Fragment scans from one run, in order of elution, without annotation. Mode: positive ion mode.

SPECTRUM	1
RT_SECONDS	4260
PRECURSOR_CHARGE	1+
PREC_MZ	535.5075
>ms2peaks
[99.0917,1576], [121.0421,2551], [123.1422,3766], [135.0903,3306], [137.1292,1721], [141.1105,2389], [149.0294,2638], [151.1298,2407], [155.1351,2015], [163.1591,1908],
[165.1584,1676], [169.1608,1995], [177.1880,1530], [179.1249,1528], [205.1612,2321], [219.2436,2809], [225.2130,4363], [233.2371,1622], [237.2935,4169], [263.2430,3503],
[281.2740,10000], [289.3247,6793], [295.2997,3486], [313.3769,1857], [461.6946,1960], [481.6502,6674], [517.5799,7751], [519.2822,2066]
$$$$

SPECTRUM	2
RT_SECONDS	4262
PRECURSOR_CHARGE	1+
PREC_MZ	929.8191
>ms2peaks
[351.2857,344], [577.5914,385], [578.6052,1287], [579.6152,2180], [580.5882,1462], [581.6715,336], [582.6857,317], [601.5909,1207], [602.5766,512], [604.6522,333],
[605.6512,475], [606.6846,508], [607.7260,445], [627.6329,616], [628.6406,1161], [629.6215,1638], [630.6460,1157], [645.5734,1331], [646.6505,501], [654.6588,524],
[655.6967,1656], [656.6340,1609], [673.5629,1339], [674.5343,338], [894.8875,668], [911.1873,266], [912.1782,2683], [912.8854,10000]
$$$$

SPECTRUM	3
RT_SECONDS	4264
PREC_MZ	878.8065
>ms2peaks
[537.6688,100], [549.6989,117], [550.6225,257], [551.6005,177], [565.6315,185], [576.6105,121], [577.6754,3528], [578.6319,10000], [579.5871,8804], [603.6173,1218],
[604.6362,4004], [605.6199,3926], [606.6532,159], [607.6676,124], [632.6913,131], [633.7316,139], [819.7400,260], [860.9182,579], [861.8685,2837]
$$$$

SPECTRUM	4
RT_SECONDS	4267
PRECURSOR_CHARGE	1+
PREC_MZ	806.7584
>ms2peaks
[124.9999,307], [131.0574,160], [142.1233,275], [184.0733,10000], [185.0770,1484], [185.8393,142], [186.0771,515], [221.7934,158], [262.1088,127], [267.2677,910],
[268.2714,591], [386.7850,190], [669.8948,154], [705.4832,137], [710.3678,143], [739.4343,148]
$$$$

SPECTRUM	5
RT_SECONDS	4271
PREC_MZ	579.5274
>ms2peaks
[121.1057,100], [123.1328,197], [135.0966,251], [136.0985,118], [137.0987,232], [149.1137,176], [151.1358,208], [163.1638,126], [165.1486,198], [221.2250,118],
[222.2106,117], [239.2487,1172], [240.2314,850], [247.2548,466], [248.2487,415], [265.2719,2097], [266.2535,1958], [267.2369,269], [313.3151,329], [314.3066,347],
[321.3269,358], [322.3235,539], [504.5837,477], [579.5294,10000]
$$$$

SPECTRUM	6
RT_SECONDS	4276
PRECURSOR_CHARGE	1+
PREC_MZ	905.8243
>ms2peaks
[576.6740,120], [577.6717,212], [578.5984,232], [579.7255,174], [580.6288,142], [601.6966,241], [602.9031,126], [603.6637,1163], [604.6774,6025], [605.6602,10000],
[606.6485,7617], [607.7530,228], [621.7017,213], [631.7389,166], [632.7361,226], [633.7858,151], [634.7971,109], [649.6599,169], [870.9827,179], [887.9745,598],
[888.9462,3347]
$$$$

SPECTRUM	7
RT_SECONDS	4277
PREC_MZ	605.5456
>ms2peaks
[135.0569,1225], [136.0496,368], [137.0778,470], [149.1517,897], [151.1017,557], [163.1021,631], [165.1140,588], [247.2486,2382], [248.2454,1768], [265.2668,10000],
[266.2651,7786], [267.2372,1903], [293.3270,734], [321.3285,2561], [322.3170,2370], [323.3281,525], [339.3294,1440], [340.3393,1949], [341.3369,777], [530.6155,2298],
[531.6317,1180], [548.6422,640]
$$$$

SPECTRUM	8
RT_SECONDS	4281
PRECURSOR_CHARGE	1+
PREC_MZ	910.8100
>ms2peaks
[287.2123,419], [311.2794,351], [312.2860,346], [313.3008,670], [563.6219,3020], [564.6174,10000], [565.5952,9770], [579.6267,515], [580.6454,388], [605.7562,746],
[606.7430,480], [609.6480,485], [610.6155,1396], [611.6235,1454], [624.6359,370], [625.5851,3119], [626.5887,5175], [627.6158,5422], [628.6190,1185], [637.7292,331],
[650.4620,325], [651.6558,954], [652.6423,1698], [653.6264,2413], [654.7396,808], [891.9028,467], [892.9978,2287], [893.8574,9155]
$$$$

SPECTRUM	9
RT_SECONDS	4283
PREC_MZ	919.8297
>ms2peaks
[311.1865,3001], [341.3260,1183], [577.6373,6839], [579.6361,1350], [587.6683,1236], [589.7021,1719], [590.6605,5520], [591.7147,4405], [599.6984,1199], [603.6085,3370],
[605.6868,1926], [606.7369,1351], [618.6143,1702], [619.7125,2287], [620.6855,2154], [635.7400,3417], [636.5854,4730], [637.6233,3981], [649.6342,2847], [650.6462,1714],
[651.7331,1808], [663.6555,1958], [807.5231,1803], [859.8594,3293], [863.8583,10000], [900.9612,2547], [901.9638,8249], [903.0561,4656]
$$$$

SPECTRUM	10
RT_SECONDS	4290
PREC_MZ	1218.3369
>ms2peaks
[591.8326,107], [608.9359,6768], [609.8113,10000], [610.7444,3862]
$$$$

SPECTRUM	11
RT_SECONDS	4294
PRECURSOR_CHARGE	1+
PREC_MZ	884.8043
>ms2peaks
[313.3503,174], [536.6982,179], [537.5710,2522], [538.5583,3997], [563.6123,200], [564.6110,327], [579.6365,169], [601.6288,460], [602.6927,113], [603.6683,214],
[611.5834,829], [612.5970,1941], [625.6345,306], [626.5809,726], [627.5515,186], [628.6024,321], [629.6194,278], [640.6863,117], [867.9850,827], [868.8298,10000]
$$$$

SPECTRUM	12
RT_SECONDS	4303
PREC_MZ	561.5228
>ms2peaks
[121.0256,903], [123.0315,1186], [135.0161,1284], [137.0769,1099], [149.0790,1375], [151.1212,661], [163.0622,1362], [165.1849,701], [177.0678,1345], [179.1426,389],
[191.1681,1073], [193.0999,499], [195.1489,414], [205.2067,944], [207.1950,638], [209.1420,449], [219.1965,1110], [237.2021,920], [261.3217,419], [279.1799,1019],
[281.3000,427], [289.2721,4702], [293.2338,473], [295.2843,980], [305.3125,711], [307.2780,10000], [543.5876,5498], [544.5414,475]
$$$$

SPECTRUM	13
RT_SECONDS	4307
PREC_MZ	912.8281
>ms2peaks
[287.3191,302], [315.3011,425], [371.4072,262], [563.6772,1027], [564.6698,2556], [565.6298,2463], [579.7651,663], [580.7499,613], [600.6667,295], [601.6462,245],
[608.7040,238], [611.8135,268], [612.6991,1019], [613.6812,1135], [626.7080,324], [627.6671,1398], [628.6511,1201], [629.6537,997], [639.6997,291], [652.6793,273],
[653.6810,512], [654.7819,556], [655.6917,956], [656.7327,508], [852.7621,236], [893.9301,403], [895.1243,1545], [895.9557,10000]
$$$$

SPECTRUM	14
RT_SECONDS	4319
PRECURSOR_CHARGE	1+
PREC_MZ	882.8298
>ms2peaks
[184.0137,338], [551.5708,953], [552.6163,1355], [553.5305,453], [554.6154,552], [555.5704,208], [577.5704,925], [578.5906,2362], [579.5976,6743], [580.5947,10000],
[581.6047,9614], [582.5876,6562], [583.5801,3979], [599.5469,3733], [601.5255,2327], [605.6317,773], [606.6288,1639], [607.6234,4949], [608.6187,6895], [609.6231,4690],
[610.6824,258], [611.6628,285], [612.6409,287], [625.6033,284], [626.5682,322], [627.5815,3152], [864.9526,384], [865.8522,2205]
$$$$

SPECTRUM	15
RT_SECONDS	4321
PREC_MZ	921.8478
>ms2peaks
[311.2126,1999], [312.2006,1572], [577.5305,1493], [579.5581,1130], [583.5961,861], [589.5606,2001], [591.5817,3034], [592.6058,10000], [593.5909,5636], [594.5784,1245],
[605.5943,1660], [619.6804,894], [620.5967,2197], [621.6727,3013], [622.6340,2727], [633.6713,1936], [634.7402,1098], [637.6009,1090], [638.6923,1608], [639.5786,4230],
[650.7112,900], [651.5939,1423], [652.5195,808], [653.6631,1762], [865.8364,2449], [902.9472,820], [903.9073,3397], [904.8970,1738]
$$$$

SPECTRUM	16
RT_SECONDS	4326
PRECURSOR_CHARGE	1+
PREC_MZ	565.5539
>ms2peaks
[113.0673,1895], [123.0663,962], [126.9958,1533], [137.0115,1301], [141.0479,2683], [151.0700,886], [155.0719,3374], [169.1116,3706], [179.0793,946], [183.1817,1933],
[197.1511,1898], [225.1395,3924], [239.2413,3013], [252.2177,733], [253.2209,3377], [263.2674,2516], [267.3235,1425], [281.2540,9926], [282.2775,1876], [285.2918,867],
[291.3037,2774], [297.3635,1950], [308.2835,1307], [309.3036,10000], [313.2610,741], [325.3058,2695], [547.4732,3119], [548.5430,1856]
$$$$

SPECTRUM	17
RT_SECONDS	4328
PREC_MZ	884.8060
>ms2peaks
[184.0733,10000], [185.0758,646], [254.1041,532], [324.3596,550], [352.8026,609], [353.7696,523], [396.2396,564], [577.5211,1198], [578.5235,1304], [579.5307,1066],
[580.5362,1381], [599.5040,1742], [600.5060,2104], [601.5118,1798], [602.5189,1937], [605.5557,965], [606.5496,1307], [627.5296,1836], [628.5317,1518], [679.0126,524],
[700.6481,703]
$$$$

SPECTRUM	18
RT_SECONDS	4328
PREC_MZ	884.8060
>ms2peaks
[240.2075,1048], [268.2598,536], [313.2812,107], [341.3462,217], [537.5955,157], [563.6766,223], [571.5665,109], [577.6281,121], [579.6098,139], [599.5747,5039],
[600.5936,584], [601.6023,787], [602.5968,425], [611.7213,102], [627.6147,10000], [628.5931,489], [629.6923,130], [865.9244,101], [867.0925,260], [867.8861,1064]
$$$$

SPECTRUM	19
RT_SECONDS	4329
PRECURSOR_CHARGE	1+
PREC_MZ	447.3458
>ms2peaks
[83.0677,181], [85.0537,1987], [99.0585,1492], [141.0615,7017], [148.9627,559], [289.0621,10000], [307.1942,3440], [429.3470,259], [431.2314,179]
$$$$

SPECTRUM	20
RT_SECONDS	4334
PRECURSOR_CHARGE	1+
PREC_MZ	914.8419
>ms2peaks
[289.2645,116], [314.3612,128], [563.6945,200], [564.6440,530], [565.6515,1230], [566.6280,2467], [567.6199,2284], [587.7051,135], [593.7100,120], [608.7656,168],
[611.6763,178], [612.6697,620], [613.6183,695], [614.6411,185], [615.7408,259], [627.6196,256], [629.6559,565], [630.6783,400], [631.6519,310], [640.6556,606],
[641.6851,698], [654.7763,185], [655.6885,371], [657.6977,257], [659.7049,123], [896.0892,362], [897.1106,997], [897.9152,10000]
$$$$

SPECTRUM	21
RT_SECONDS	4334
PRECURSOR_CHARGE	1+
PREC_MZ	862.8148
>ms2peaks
[95.0853,1851], [184.0740,4757], [211.0218,1410], [227.8760,1852], [345.7457,1343], [365.6806,1755], [450.7361,1465], [462.1184,1567], [563.5040,10000], [577.5153,6513],
[577.9117,1543], [589.5204,7088], [594.6552,4277], [634.9842,1601], [650.9533,2066], [664.1943,1636]
$$$$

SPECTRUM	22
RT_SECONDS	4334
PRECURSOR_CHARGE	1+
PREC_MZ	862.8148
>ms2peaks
[240.2164,142], [535.6953,104], [549.5656,192], [563.6304,8188], [565.6390,110], [575.6343,113], [577.5622,2214], [578.7588,262], [579.6765,242], [580.7627,102],
[589.6159,10000], [591.6674,343], [594.8276,192], [603.7333,492], [604.7407,459], [605.6516,760], [606.7151,122], [617.7959,245], [843.9628,172], [845.0404,634],
[845.8751,5493], [846.5257,141]
$$$$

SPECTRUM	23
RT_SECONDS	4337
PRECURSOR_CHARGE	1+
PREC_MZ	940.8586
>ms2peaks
[313.3286,108], [315.2612,347], [371.4479,116], [591.7042,970], [592.7018,2881], [593.6852,2795], [607.7603,325], [608.6624,191], [612.6619,331], [613.6625,342],
[638.8459,121], [639.7382,363], [640.6865,890], [641.7477,957], [651.8035,116], [652.7856,305], [653.6932,450], [654.7343,125], [655.6807,864], [656.6890,349],
[667.7143,109], [680.7446,132], [681.8011,149], [683.7134,141], [880.8635,112], [922.0472,428], [923.1979,1273], [923.9589,10000]
$$$$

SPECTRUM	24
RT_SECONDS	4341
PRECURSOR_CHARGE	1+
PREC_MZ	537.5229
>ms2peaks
[99.1246,1314], [111.0568,260], [113.1021,1455], [123.1247,1036], [125.0406,254], [127.0597,1456], [137.0884,406], [141.0706,2490], [151.0270,576], [155.0890,2621],
[165.1564,508], [169.2019,2057], [179.1922,208], [183.0956,1510], [193.1306,226], [197.1681,277], [221.2697,524], [225.1948,4031], [239.2061,1869], [253.2202,383],
[257.2175,851], [263.2994,3270], [281.2678,10000], [297.2833,3632], [309.3612,789], [504.2471,245], [519.6522,574], [520.2984,452]
$$$$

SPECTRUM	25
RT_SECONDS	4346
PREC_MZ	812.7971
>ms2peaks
[168.8916,526], [183.9594,553], [184.0733,10000], [197.0651,714], [204.9484,525], [222.7721,572], [236.9937,612], [273.8255,746], [286.9145,531], [419.6683,552],
[580.7372,665], [654.2344,497], [654.3067,511], [682.6857,602], [729.9973,812], [760.9787,574], [801.7559,564]
$$$$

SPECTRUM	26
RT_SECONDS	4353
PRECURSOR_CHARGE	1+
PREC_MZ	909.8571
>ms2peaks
[551.6496,157], [552.6965,184], [553.5770,287], [554.5942,110], [577.5817,240], [578.5848,1073], [579.6184,2632], [580.5994,1864], [581.6072,1246], [582.5944,630],
[605.6725,1152], [606.6381,5317], [607.6317,10000], [608.6194,8545], [609.6243,3999], [610.6153,2930], [625.5676,141], [633.6521,171], [634.6851,1007], [635.6371,2256],
[636.6450,1626], [637.6673,124], [639.6710,136], [663.7160,110], [891.8726,391], [892.9004,1366]
$$$$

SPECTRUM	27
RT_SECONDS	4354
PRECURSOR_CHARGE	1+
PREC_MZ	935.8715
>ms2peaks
[550.6057,548], [551.5958,533], [552.6728,431], [577.6842,632], [578.6423,2385], [579.6356,3196], [580.6528,1606], [581.6615,291], [603.6959,593], [604.6383,1824],
[605.6693,5293], [606.6845,5146], [607.6855,5776], [608.6665,3206], [631.6902,758], [632.6986,2988], [633.7020,6021], [634.7083,9795], [635.6995,10000], [636.6955,5615],
[660.7532,1511], [661.7427,3398], [662.7411,2407], [663.8168,604], [664.7628,325], [689.7750,506], [918.0561,1927], [918.9758,4321]
$$$$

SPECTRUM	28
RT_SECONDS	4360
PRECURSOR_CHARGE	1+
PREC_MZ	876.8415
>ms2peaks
[549.5418,292], [563.5886,348], [575.5490,582], [577.5546,10000], [578.2232,278], [579.6156,256], [589.6039,148], [591.6805,259], [603.5542,5166], [605.6099,516],
[631.6539,140], [858.6406,105], [859.8194,2019]
$$$$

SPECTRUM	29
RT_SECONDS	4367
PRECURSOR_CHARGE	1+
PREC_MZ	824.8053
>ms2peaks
[95.0850,754], [123.1157,640], [126.0477,488], [126.0536,439], [135.0247,547], [170.1367,486], [184.0731,10000], [243.9472,474], [260.2055,587], [262.1883,569],
[515.3397,567], [523.4666,1075], [532.0166,548], [551.5015,4907], [579.5349,703], [611.7441,553], [657.4506,572]
$$$$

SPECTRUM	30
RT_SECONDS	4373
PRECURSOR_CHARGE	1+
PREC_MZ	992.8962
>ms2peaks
[311.2219,352], [313.3593,133], [611.6422,529], [623.6122,148], [624.6888,277], [637.5755,289], [639.8642,325], [643.7021,255], [645.6792,5933], [646.5876,356],
[647.6785,268], [649.8539,167], [651.7812,750], [663.7706,614], [664.7864,533], [671.8180,164], [679.7480,148], [693.7191,2161], [707.6955,142], [708.6255,136],
[721.8079,161], [933.0775,201], [934.9554,138], [935.9668,147], [937.0082,611], [975.2469,1340], [975.9899,10000], [977.1018,195]
$$$$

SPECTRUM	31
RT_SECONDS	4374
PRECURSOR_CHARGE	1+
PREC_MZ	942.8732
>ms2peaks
[589.6846,144], [592.6934,159], [593.6724,964], [594.6694,2637], [595.6452,2388], [612.6652,154], [613.6292,183], [620.6942,222], [621.7447,177], [626.6030,120],
[639.6760,190], [640.6370,628], [641.6512,736], [643.6962,226], [654.6435,246], [655.6152,293], [656.6973,106], [657.7056,219], [667.7687,112], [668.6679,487],
[669.6639,473], [924.1735,258], [925.8638,10000]
$$$$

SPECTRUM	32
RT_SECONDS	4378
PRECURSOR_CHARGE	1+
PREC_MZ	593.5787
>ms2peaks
[113.1207,1440], [127.0242,2446], [135.0279,1496], [137.1633,1519], [141.1046,3122], [142.1282,1132], [149.0198,1049], [154.9588,2339], [156.1259,1062], [169.1081,2192],
[183.0797,2558], [191.1890,1376], [197.1971,2217], [207.2185,1104], [211.0838,2268], [281.3329,2491], [289.3002,1565], [290.3212,2202], [291.3646,2606], [297.3709,1582],
[308.3544,7486], [309.3619,10000], [310.3493,5644], [323.3784,1594], [324.3364,3459], [325.2994,2784], [335.3719,1128], [575.6470,1780]
$$$$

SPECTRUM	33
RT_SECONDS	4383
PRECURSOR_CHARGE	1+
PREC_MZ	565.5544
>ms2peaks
[113.0770,1158], [123.0448,486], [127.0282,2152], [137.0489,1179], [141.0537,1988], [151.1548,609], [155.1592,2515], [165.1880,434], [169.0664,3698], [183.1219,2525],
[193.1678,587], [197.1760,2661], [207.2228,617], [211.1093,1810], [225.2091,1132], [239.2879,1502], [253.2554,4301], [257.1649,529], [281.2809,2910], [291.3292,3241],
[297.2131,4284], [307.2979,403], [308.2901,1085], [309.3259,10000], [310.3422,407], [325.3591,1205], [547.7452,529], [548.6583,458]
$$$$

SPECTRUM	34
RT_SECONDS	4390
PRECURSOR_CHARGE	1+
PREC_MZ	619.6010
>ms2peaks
[363.3887,10000], [601.5674,6883]
$$$$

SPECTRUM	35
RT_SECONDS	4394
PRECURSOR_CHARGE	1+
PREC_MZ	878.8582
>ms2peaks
[549.5441,232], [551.5541,741], [565.5885,164], [577.5797,10000], [578.5951,1150], [579.6097,8696], [591.6147,150], [603.6545,115], [604.7124,577], [605.6278,8730],
[606.4880,125], [607.6335,294], [633.7693,224], [819.7363,294], [861.7567,1700]
$$$$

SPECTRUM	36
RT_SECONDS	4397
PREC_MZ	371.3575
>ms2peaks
[135.0175,4691], [136.0209,4788], [147.0403,3636], [148.0275,4328], [161.0416,3743], [162.0826,6640], [163.0748,3166], [176.0747,4776], [189.1012,3529], [190.1014,4973],
[204.0920,4783], [205.1048,3591], [216.1259,4069], [218.1401,3278], [220.1422,3479], [234.1842,7646], [235.2813,4980], [243.1709,3377], [244.1794,10000], [245.1931,8766],
[258.3040,5207], [259.1956,8054], [260.2061,5167], [261.1926,6262], [274.3301,3452], [275.2568,4537], [288.2399,6361], [289.3332,7501]
$$$$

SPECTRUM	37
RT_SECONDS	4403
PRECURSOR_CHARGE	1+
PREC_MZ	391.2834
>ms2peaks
[71.0127,1190], [113.0050,3584], [148.9597,10000], [167.0344,2297], [233.1229,156], [251.1282,144], [259.2679,165], [261.2263,1169], [277.3178,173], [279.0721,9282],
[331.0629,142], [333.2256,115], [355.3646,115], [373.3192,1230], [374.2421,156]
$$$$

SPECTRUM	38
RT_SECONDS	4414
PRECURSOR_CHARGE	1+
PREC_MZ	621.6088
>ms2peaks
[127.0317,1874], [136.9978,1588], [141.0647,2218], [151.0745,1812], [155.1199,1426], [169.0961,2339], [183.1706,1742], [197.2251,1605], [211.1849,1594], [225.2126,1468],
[239.1868,1570], [252.9756,1530], [281.3094,2588], [282.2943,2084], [297.2681,1581], [309.3145,3295], [324.2884,2003], [325.3847,1448], [345.3516,3293], [346.3657,5028],
[347.4008,3654], [363.4048,7032], [364.4024,10000], [391.4384,3456], [392.4607,4276], [393.4561,3122], [603.5914,2790], [604.6525,2116]
$$$$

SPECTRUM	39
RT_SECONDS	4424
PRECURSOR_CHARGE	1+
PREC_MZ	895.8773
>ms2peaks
[250.1944,544], [419.8499,637], [447.4469,532], [487.3852,572], [491.4280,577], [536.4067,745], [545.8028,554], [565.7028,1893], [593.6475,721], [594.6442,1364],
[596.7050,1315], [608.7908,1468], [611.7130,507], [613.7327,579], [621.8373,1268], [622.9625,1330], [627.6884,493], [639.7808,648], [643.9337,828], [650.1121,584],
[658.8873,586], [807.9952,834], [835.9407,1230], [836.8176,2765], [839.8650,849], [854.1022,894], [878.0368,10000], [879.0726,2437]
$$$$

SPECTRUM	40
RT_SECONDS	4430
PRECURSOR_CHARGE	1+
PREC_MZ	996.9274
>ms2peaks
[627.7508,497], [628.7145,300], [629.6486,327], [647.7310,2517], [649.7451,1116], [650.7612,2399], [651.7914,2944], [656.1372,258], [673.7599,247], [695.8232,378],
[697.7502,395], [709.9631,298], [713.9474,275], [714.7465,233], [723.8661,903], [737.6464,587], [738.7418,324], [739.8432,536], [756.7875,300], [884.9906,294],
[911.9929,381], [923.0892,254], [937.0079,453], [938.1652,289], [939.1793,590], [979.1136,2961], [980.0230,10000], [980.7121,226]
$$$$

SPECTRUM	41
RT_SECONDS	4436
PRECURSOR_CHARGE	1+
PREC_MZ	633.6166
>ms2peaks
[155.1220,489], [205.2068,1118], [239.1693,803], [265.1767,675], [275.3384,731], [283.3033,484], [295.3625,993], [297.2815,841], [303.3337,483], [309.2664,922],
[321.3658,1380], [335.3933,869], [341.3920,624], [345.3542,481], [361.3999,543], [373.4571,595], [375.4159,435], [485.5063,512], [545.6924,715], [559.5350,990],
[561.4531,455], [571.5827,478], [573.5778,1145], [591.7786,526], [615.6327,10000], [616.7570,3297], [617.5981,1025], [624.7054,439]
$$$$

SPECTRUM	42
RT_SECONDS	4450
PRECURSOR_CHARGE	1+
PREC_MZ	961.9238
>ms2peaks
[535.6913,302], [577.6698,2207], [578.5802,3350], [592.5114,500], [603.6214,560], [604.6102,510], [605.7015,1068], [606.6898,2047], [632.8113,490], [633.7134,1241],
[634.7320,1064], [647.8086,652], [648.6838,1339], [659.8674,1409], [660.6139,2098], [661.6993,5103], [662.6672,8320], [673.6553,887], [674.8187,2206], [687.7906,3184],
[688.7053,8228], [689.7642,380], [690.8971,528], [716.8168,391], [927.1107,1946], [943.3323,1005], [944.2272,2478], [945.0313,10000]
$$$$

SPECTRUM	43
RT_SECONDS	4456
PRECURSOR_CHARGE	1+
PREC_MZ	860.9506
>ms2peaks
[99.9535,540], [125.0001,1044], [129.9053,512], [142.0266,585], [184.0734,10000], [185.0770,1837], [186.0772,676], [193.1246,673], [290.7107,506], [313.1264,521],
[369.4148,676], [416.7876,754], [548.6110,792], [590.1188,529], [728.0999,559], [860.9545,5708]
$$$$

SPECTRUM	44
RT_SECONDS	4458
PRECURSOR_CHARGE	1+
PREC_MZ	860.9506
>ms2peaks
[184.0400,178], [195.1521,152], [239.0348,142], [253.2868,109], [309.1959,108], [337.1926,124], [370.3746,157], [561.6962,146], [575.5350,103], [604.3127,134],
[667.0392,116], [799.7867,119], [800.9766,124], [801.9583,170], [841.5206,104], [842.8026,1344], [843.8273,10000], [844.5887,210]
$$$$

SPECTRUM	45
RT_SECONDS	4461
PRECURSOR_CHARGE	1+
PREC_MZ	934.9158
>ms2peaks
[106.9121,2473], [111.1186,1751], [135.0045,2068], [172.8941,1933], [173.0985,2007], [184.0732,8802], [198.1805,1824], [201.1278,10000], [202.1317,2667], [250.9700,2256],
[289.2599,2391], [298.9824,1899], [308.8665,2081], [314.1756,2018], [368.0939,2016], [468.9203,2725], [636.5993,3295], [662.6144,4136], [685.1306,2200], [813.9113,2310]
$$$$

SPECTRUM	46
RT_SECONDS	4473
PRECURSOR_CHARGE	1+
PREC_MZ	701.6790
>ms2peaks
[149.0675,402], [151.0919,438], [163.1258,442], [165.0491,489], [177.1491,480], [179.0673,576], [191.1560,1051], [237.2687,420], [247.1931,558], [261.3038,703],
[265.2132,590], [275.2344,767], [289.3300,985], [293.2746,677], [307.2751,705], [317.2342,512], [345.3656,536], [349.3724,489], [351.3568,437], [363.4026,854],
[364.3513,418], [373.3855,4431], [391.3831,10000], [401.4097,5337], [419.4429,8765], [641.6621,502], [683.6090,1693], [684.5882,1001]
$$$$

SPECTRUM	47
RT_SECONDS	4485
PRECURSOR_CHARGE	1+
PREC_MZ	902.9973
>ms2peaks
[183.1548,227], [195.0943,117], [197.1938,235], [225.2869,143], [253.2386,139], [267.2835,114], [359.2756,110], [370.4537,250], [575.5833,155], [577.5908,237],
[578.8198,144], [594.8738,107], [601.7343,355], [603.6263,7397], [605.6747,569], [629.7005,471], [631.7653,198], [666.8574,545], [673.7895,106], [706.6996,128],
[784.6063,103], [843.7452,399], [844.7530,250], [867.9510,262], [884.1176,522], [885.1663,3721], [885.9929,10000], [886.9674,129]
$$$$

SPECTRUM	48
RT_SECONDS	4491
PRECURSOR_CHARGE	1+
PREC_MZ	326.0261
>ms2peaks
[153.0702,264], [207.9749,129], [215.0261,159], [222.9937,380], [223.9782,617], [224.9790,7383], [229.1010,115], [233.0363,426], [251.0465,181], [266.0056,3748],
[266.9896,10000]
$$$$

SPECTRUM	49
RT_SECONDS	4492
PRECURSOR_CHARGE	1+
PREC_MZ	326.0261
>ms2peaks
[129.0601,238], [130.1143,252], [149.1023,249], [152.1648,370], [168.0556,276], [183.2044,313], [185.1426,437], [195.1857,257], [201.1722,310], [224.2164,379],
[232.2574,345], [238.2789,379], [239.9894,249], [241.0391,504], [248.2267,659], [251.0504,413], [262.1406,242], [264.2932,597], [265.9991,10000], [267.0567,4902],
[268.1311,411], [280.2137,289], [282.0915,319], [284.2390,1508], [298.3666,764], [307.3251,764], [308.2654,6206], [309.2144,2388]
$$$$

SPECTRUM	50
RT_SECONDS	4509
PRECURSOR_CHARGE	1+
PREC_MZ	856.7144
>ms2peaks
[184.0173,10000], [184.8544,366], [379.3875,118], [545.7123,156], [572.1592,204], [580.0455,117], [592.6509,188], [600.6831,184], [628.7472,313], [644.6532,296],
[673.8262,146], [687.9813,123], [706.8098,129], [715.9062,161], [718.7823,150], [722.5447,110], [787.0890,160], [796.6434,184], [797.5961,183], [799.0368,259],
[801.0729,136], [822.0191,114], [824.9567,107], [826.9659,106], [838.1260,186], [839.0417,1523], [839.8694,720], [841.0525,120]
$$$$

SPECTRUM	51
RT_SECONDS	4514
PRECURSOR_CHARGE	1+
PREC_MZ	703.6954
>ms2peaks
[162.9969,583], [183.1081,387], [183.9743,10000], [253.1298,426], [284.1700,427], [293.3654,692], [307.3634,782], [335.2868,919], [337.3524,396], [339.4005,1267],
[340.3217,2306], [364.2354,7993], [365.2529,4773], [373.3871,679], [391.4368,3093], [392.3099,686], [393.4302,1331], [394.4456,504], [447.4205,397], [463.3731,582],
[545.3511,726], [615.5027,510], [644.7010,423], [661.5069,555], [667.7733,886], [685.5864,5830], [686.5626,2112], [695.0675,1589]
$$$$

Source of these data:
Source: Homo sapiens
MS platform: LTQ Orbitrap Velos
Preparation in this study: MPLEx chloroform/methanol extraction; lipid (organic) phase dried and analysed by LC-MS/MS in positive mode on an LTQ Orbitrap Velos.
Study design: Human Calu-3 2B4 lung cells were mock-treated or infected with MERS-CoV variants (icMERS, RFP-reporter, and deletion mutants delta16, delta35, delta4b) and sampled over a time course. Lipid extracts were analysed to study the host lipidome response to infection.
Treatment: icMERS-CoV infection
Material: Calu-3 2B4 cells
Time: 7 hours
Method: lipidomics, positive mode
Dataset: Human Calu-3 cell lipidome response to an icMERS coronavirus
